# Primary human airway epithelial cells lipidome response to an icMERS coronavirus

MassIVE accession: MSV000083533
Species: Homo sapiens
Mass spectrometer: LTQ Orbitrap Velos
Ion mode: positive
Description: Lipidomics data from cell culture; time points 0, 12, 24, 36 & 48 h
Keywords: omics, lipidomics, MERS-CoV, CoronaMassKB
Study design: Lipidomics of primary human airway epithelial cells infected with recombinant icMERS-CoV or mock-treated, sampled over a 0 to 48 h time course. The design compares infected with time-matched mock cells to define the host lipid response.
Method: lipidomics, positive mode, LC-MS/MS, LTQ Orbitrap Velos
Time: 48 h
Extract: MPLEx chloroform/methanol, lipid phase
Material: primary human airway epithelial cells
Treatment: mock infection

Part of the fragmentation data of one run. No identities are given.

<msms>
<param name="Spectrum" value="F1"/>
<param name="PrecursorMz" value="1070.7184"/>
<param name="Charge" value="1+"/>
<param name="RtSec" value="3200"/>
<moz>498.4601 566.5536 584.6091 585.3232 746.0078 746.6960 907.8207 908.6829 1052.7969</moz>
<intensity>4 21 100 4 4 21 4 32 9</intensity>
</msms>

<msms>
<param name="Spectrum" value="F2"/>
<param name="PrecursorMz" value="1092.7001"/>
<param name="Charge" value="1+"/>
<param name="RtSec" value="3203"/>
<moz>527.2833 930.7830 931.7792</moz>
<intensity>3 100 63</intensity>
</msms>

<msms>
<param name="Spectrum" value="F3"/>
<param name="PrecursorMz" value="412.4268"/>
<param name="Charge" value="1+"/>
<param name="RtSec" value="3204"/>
<moz>188.9131 253.2971 296.2494 298.2689 301.2499 313.3125 321.1814 338.3462 339.3105 341.4138 352.3616 353.3477 355.4176 370.4203 377.4532 382.4633 394.4069 395.3775 396.4267 403.0791</moz>
<intensity>4 5 4 3 38 7 7 6 5 4 22 10 4 9 5 7 100 87 5 4</intensity>
</msms>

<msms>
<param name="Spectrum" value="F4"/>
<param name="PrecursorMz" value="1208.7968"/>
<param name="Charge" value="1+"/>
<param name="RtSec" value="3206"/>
<moz>581.0414 619.3821 637.4049 671.5349 675.4998 693.4838 727.6016 731.5253 783.5594 807.6115 836.6414 837.6227 839.6548 875.5132 893.6469 895.7604 949.1029 949.7064 1005.1451 1005.7826 1019.1140 1046.7897 1148.0079 1162.8370 1174.9546 1175.9357 1190.3895 1191.0383</moz>
<intensity>7 8 7 17 13 13 35 19 72 8 10 24 9 7 100 20 19 50 15 19 8 7 8 9 6 6 19 45</intensity>
</msms>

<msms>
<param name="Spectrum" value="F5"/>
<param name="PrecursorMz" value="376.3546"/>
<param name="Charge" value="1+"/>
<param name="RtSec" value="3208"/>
<moz>105.0741 106.8933 125.8811 132.0607 132.8842 362.3079 366.8428 376.3544</moz>
<intensity>2 2 2 2 2 2 1 100</intensity>
</msms>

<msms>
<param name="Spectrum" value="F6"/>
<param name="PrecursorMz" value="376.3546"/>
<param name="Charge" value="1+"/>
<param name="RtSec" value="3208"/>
<moz>123.1454 125.0244 150.8158 153.0510 157.0284 159.1714 165.1118 180.1315 183.0992 189.1063 191.1544 246.0820 264.2510 265.2749 275.2509 285.1112 300.1317 314.1759 316.2490 320.1573 331.1117 332.3180 334.1607 341.1982 348.2420 357.2931 358.2834 359.2911</moz>
<intensity>7 8 9 8 4 4 6 5 3 4 5 7 4 5 3 4 5 3 18 7 6 6 8 20 4 8 100 50</intensity>
</msms>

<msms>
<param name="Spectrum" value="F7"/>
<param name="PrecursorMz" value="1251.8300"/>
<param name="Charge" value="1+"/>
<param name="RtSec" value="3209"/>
<moz>367.1783 631.3096 641.4008 695.0432 729.4181 737.6513 757.2197 816.6115 929.5791 942.0033 960.7874 971.2260 972.6086 1007.7832 1012.8641 1061.7290 1115.9395 1124.0817 1150.9318 1164.8004 1180.5320 1186.0110 1193.0859 1207.0736 1207.9448 1215.8564 1221.9283 1234.0067</moz>
<intensity>14 15 15 20 19 24 28 13 35 16 100 15 15 19 15 29 13 29 15 15 14 32 19 21 26 35 26 91</intensity>
</msms>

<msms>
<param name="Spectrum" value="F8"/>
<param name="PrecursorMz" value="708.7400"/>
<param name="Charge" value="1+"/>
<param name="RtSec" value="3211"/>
<moz>184.0730 185.0767 186.0774</moz>
<intensity>100 25 11</intensity>
</msms>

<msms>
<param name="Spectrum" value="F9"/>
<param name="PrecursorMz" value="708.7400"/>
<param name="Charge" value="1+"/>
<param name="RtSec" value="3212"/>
<moz>184.0489 185.0436 186.0611 354.4077 355.4049 652.4812</moz>
<intensity>34 11 5 100 99 4</intensity>
</msms>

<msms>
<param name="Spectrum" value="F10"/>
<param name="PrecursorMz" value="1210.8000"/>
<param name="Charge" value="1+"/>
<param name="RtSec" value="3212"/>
<moz>675.4803 694.5868 727.6049 729.6176 733.6421 749.3556 783.6315 784.5093 785.6528 791.7059 837.6786 838.6320 839.4994 894.6407 895.5780 898.6990 935.9448 951.5624 1007.5554 1063.8923 1092.9769 1123.9578 1136.9497 1147.7642 1166.9200 1175.6373 1193.0762 1193.9701</moz>
<intensity>14 17 16 42 22 22 14 38 36 15 29 36 16 36 100 20 14 41 33 14 35 14 16 15 18 16 71 29</intensity>
</msms>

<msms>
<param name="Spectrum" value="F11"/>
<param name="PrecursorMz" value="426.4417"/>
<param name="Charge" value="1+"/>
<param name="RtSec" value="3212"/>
<moz>101.0593 111.0439 121.1008 129.0541 139.1121 185.1175 203.1267 397.4232 409.4227</moz>
<intensity>5 9 3 7 8 8 7 12 100</intensity>
</msms>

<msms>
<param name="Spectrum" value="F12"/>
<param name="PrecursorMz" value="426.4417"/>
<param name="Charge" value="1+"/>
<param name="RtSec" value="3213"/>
<moz>129.0268 185.1158 203.0380 269.2172 287.2452 297.3247 315.2600 367.3999 397.4834 409.4940 410.4356</moz>
<intensity>8 21 5 37 10 6 40 4 4 100 8</intensity>
</msms>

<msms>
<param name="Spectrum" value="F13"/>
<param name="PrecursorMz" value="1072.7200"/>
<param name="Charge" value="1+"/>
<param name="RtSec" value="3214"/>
<moz>470.1328 566.6844 567.6090 568.6770 584.6302 585.6102 586.6633 725.6575 745.4830 746.6765 747.8407 748.7472 752.6962 908.9775 909.9314 910.8081 911.8202 922.7262 970.8374 987.5779 988.7084 997.1815 1012.9575 1014.8468 1028.8744 1037.7321 1054.8153 1055.5885</moz>
<intensity>4 19 7 16 51 89 100 5 4 9 27 21 12 5 12 85 9 5 7 5 5 4 6 5 5 4 38 8</intensity>
</msms>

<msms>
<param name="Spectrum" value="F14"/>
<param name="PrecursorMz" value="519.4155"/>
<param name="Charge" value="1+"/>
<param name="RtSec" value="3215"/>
<moz>123.1444 207.2462 236.2082 281.2000 403.2346 406.3575 407.3354 445.4966 459.4606 460.3621 461.5148 473.7386 477.3300 491.5791 500.7946 501.5374 502.4275 503.2246</moz>
<intensity>4 3 3 5 3 3 11 3 8 4 15 3 4 3 6 100 10 4</intensity>
</msms>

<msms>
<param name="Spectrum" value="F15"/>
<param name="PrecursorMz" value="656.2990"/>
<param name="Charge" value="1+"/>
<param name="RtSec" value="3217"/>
<moz>265.2477 326.3830 327.3474 339.4064 373.3988 457.3899 474.3962 512.5337 524.7875 525.6335 537.8434 552.5128 566.5833 579.5727 582.6413 594.8173 595.8400 596.5833 598.4726 599.6440 600.5515 612.4736 620.8395 621.6170 637.6798 638.5961 639.5201 647.2570</moz>
<intensity>15 15 9 18 27 11 11 8 26 19 9 9 9 16 11 11 10 16 23 14 14 12 11 12 60 100 49 11</intensity>
</msms>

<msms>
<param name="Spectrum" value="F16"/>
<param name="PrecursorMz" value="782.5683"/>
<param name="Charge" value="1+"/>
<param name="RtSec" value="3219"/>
<moz>184.0609 599.5958 722.6973 723.5841 724.6360 764.6693</moz>
<intensity>51 16 5 100 4 4</intensity>
</msms>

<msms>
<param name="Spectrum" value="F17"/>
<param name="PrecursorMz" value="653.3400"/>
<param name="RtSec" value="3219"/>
<moz>277.3339 279.3411 295.2409 296.2678 297.3148 321.9814 323.0415 324.0675 387.3543 577.5062 593.5868 595.5746 597.6110 634.7003 635.7101 636.4537</moz>
<intensity>8 3 62 22 21 17 14 16 6 5 5 7 4 13 38 100</intensity>
</msms>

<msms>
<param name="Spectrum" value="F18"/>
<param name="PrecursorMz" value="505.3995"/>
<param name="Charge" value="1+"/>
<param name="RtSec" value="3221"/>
<moz>123.0854 220.0923 221.1347 223.1708 238.2569 239.2732 250.2716 277.2616 283.0888 319.2797 323.3609 335.3180 366.3062 393.3888 431.3690 444.5296 445.5397 447.4810 448.4447 449.4475 463.5267 470.4560 473.5081 477.6509 478.7382 486.4959 488.5220 497.2497</moz>
<intensity>6 8 5 5 10 5 7 11 9 10 6 5 6 7 5 9 16 5 100 31 10 6 11 6 10 8 52 10</intensity>
</msms>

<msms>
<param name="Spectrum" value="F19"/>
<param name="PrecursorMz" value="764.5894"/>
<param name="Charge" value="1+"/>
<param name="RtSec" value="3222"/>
<moz>184.0714 255.2479 283.3501 576.7964 577.7117 578.6808 579.6133 581.6356 584.6813 602.5994 603.7228 623.6144 645.6833 666.6495 688.6914 693.8237 704.6287 705.6310 706.6985 707.3483 720.9170 721.6901 722.6562 725.6428 728.7852 734.0778 746.6566 747.6940</moz>
<intensity>12 7 6 4 12 16 100 5 14 6 9 95 12 6 5 6 8 8 60 5 6 12 5 6 10 5 39 11</intensity>
</msms>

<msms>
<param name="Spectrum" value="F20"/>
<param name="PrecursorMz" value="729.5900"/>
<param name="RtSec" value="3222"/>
<moz>184.0462 340.0151 391.3924 442.0604 545.6001 546.6371 669.5459 670.5419 671.4956 711.6669</moz>
<intensity>63 7 3 4 9 14 63 100 13 9</intensity>
</msms>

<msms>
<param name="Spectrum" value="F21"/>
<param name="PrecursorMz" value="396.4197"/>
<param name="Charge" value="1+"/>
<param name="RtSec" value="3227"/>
<moz>102.0624 300.2903 312.3170 326.3732 336.3285 337.3542 338.3690 339.3973 346.4172 351.3032 352.4250 354.4358 360.3828 364.3461 366.4467 367.3526 368.3892 369.3911 378.3511 379.2732</moz>
<intensity>3 5 3 7 5 3 100 5 3 3 11 8 8 5 21 3 83 5 37 18</intensity>
</msms>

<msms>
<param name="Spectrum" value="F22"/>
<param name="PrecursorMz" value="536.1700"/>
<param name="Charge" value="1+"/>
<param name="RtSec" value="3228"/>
<moz>149.0446 167.0551 221.0839 223.0634 239.0940 281.0506 299.0611 326.9644 341.0170 344.9760 356.3884 357.3911 359.0279 415.0357</moz>
<intensity>49 16 8 9 6 52 100 5 7 19 5 11 15 42</intensity>
</msms>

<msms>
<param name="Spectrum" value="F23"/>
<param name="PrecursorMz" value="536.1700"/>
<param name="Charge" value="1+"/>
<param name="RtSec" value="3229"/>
<moz>281.0641 357.4157 503.1473 517.5864 519.1022</moz>
<intensity>22 7 36 10 100</intensity>
</msms>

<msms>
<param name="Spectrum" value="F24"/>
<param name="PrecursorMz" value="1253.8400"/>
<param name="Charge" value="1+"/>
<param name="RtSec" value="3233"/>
<moz>330.3279 418.4199 485.2985 624.4001 653.5325 789.0028 801.4873 813.9467 903.0393 911.7095 920.7377 927.7444 933.7626 940.7570 986.9922 1053.2070 1060.0208 1133.6700 1141.8167 1168.9791 1180.0718 1194.3948 1195.8859 1197.9937 1211.3102 1217.7770 1225.0886 1236.0729</moz>
<intensity>21 17 17 28 35 38 48 16 15 36 24 30 20 39 34 23 16 32 22 43 30 38 40 22 30 53 90 100</intensity>
</msms>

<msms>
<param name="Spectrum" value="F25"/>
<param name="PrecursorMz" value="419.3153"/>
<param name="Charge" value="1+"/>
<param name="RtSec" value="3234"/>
<moz>85.0981 109.1327 117.0690 123.1224 127.0863 137.1378 148.9916 151.1015 167.1101 177.2175 191.1988 193.2187 209.2033 221.0904 233.1378 261.1623 265.2819 275.1050 275.7525 289.3061 293.1788 297.1901 307.2513 317.3858 361.3755 363.3303 401.3998 402.3555</moz>
<intensity>15 4 3 4 43 3 28 4 3 4 4 3 3 4 3 6 3 100 5 5 29 6 4 3 5 11 62 5</intensity>
</msms>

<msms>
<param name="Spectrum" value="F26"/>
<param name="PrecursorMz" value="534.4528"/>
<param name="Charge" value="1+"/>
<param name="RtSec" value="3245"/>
<moz>356.3827 474.5035 498.5347 516.5214 517.5143</moz>
<intensity>100 6 6 46 7</intensity>
</msms>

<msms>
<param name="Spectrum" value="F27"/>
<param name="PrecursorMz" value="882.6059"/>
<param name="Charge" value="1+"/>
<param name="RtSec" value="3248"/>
<moz>283.3551 286.7757 322.1016 490.4640 559.6999 587.7728 636.5722 683.8715 697.8588 707.6132 713.6870 722.8547 728.6895 744.6075 754.7665 769.7643 784.7538 795.6140 797.7753 820.9863 822.7820 823.8851 824.6967 829.4377 846.8375 864.1005 864.9045 865.8071</moz>
<intensity>31 18 13 21 17 16 13 12 13 12 14 11 16 18 15 11 38 31 16 20 32 19 28 13 11 22 100 40</intensity>
</msms>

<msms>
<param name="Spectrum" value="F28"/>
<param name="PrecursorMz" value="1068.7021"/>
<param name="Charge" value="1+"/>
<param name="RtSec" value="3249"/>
<moz>340.0889 466.3855 546.7388 564.7141 582.5182 629.6304 692.4078 693.4021 694.3641 695.3842 710.4586 711.6095 712.3362 713.5143 740.5773 788.8800 854.5386 855.5133 906.4835 933.7096 936.9672 949.5200 997.8019 1008.8236 1025.7335 1050.8130 1051.6478 1059.6282</moz>
<intensity>13 8 7 17 9 9 48 34 100 12 12 4 8 3 4 4 3 4 5 4 6 5 5 5 4 70 16 5</intensity>
</msms>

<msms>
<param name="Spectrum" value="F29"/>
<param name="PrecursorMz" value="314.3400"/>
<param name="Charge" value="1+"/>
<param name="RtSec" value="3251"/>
<moz>268.2626 278.3283 296.3529 297.3399</moz>
<intensity>19 5 100 6</intensity>
</msms>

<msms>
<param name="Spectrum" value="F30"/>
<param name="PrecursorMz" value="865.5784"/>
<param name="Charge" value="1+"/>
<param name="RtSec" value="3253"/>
<moz>479.4798 541.6555 552.7056 581.4368 583.4030 605.7524 679.4098 680.6051 727.5566 729.7522 733.7257 734.6721 746.9241 748.0164 778.6884 780.5750 789.5688 805.7501 806.6853 807.7720 808.7147 819.7828 821.6196 822.5043 834.6814 847.6737 848.7043 855.6869</moz>
<intensity>10 28 26 12 13 22 13 21 10 12 34 96 9 14 9 50 15 26 45 31 9 12 13 9 8 100 21 9</intensity>
</msms>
